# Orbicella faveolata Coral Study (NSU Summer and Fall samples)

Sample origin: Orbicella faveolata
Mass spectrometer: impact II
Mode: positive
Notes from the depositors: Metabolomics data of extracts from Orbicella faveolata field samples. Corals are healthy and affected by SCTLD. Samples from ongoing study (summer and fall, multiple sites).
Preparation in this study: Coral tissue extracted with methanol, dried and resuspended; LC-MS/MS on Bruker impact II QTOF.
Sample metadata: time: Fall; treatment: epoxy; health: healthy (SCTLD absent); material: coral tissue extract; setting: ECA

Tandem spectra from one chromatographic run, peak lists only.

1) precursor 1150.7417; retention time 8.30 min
86.0963	77
136.0754	100
185.1644	31
213.1593	39
326.2431	19

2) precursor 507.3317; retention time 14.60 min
86.0963	11
104.1070	100
124.9998	12
184.0735	39

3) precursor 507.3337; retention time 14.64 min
86.0966	12
104.1072	100
125.0000	11
184.0739	40

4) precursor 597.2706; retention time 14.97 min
184.0733	5
503.2435	11
553.2797	49
597.2676	100

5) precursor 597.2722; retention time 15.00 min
184.0734	4
503.2450	16
521.2548	8
553.2798	53
597.2675	100

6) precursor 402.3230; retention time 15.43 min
85.0288	3
136.0617	100
171.1380	77
402.3221	61

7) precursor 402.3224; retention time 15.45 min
118.0858	2
136.0618	91
171.1377	100
402.3220	56

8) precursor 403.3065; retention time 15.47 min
136.0617	51
171.1380	100

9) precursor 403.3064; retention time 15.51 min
73.0283	2
136.0619	30
171.1379	100

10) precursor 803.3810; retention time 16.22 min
86.0961	4
124.9995	2
184.0730	100
191.1063	5
273.0281	18
393.3144	3
411.3242	12
413.1843	54

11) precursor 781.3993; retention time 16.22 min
184.0730	23
196.0729	9
251.0464	100
391.2029	15

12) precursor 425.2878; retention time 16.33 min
85.0282	11
173.0958	1
425.2866	100
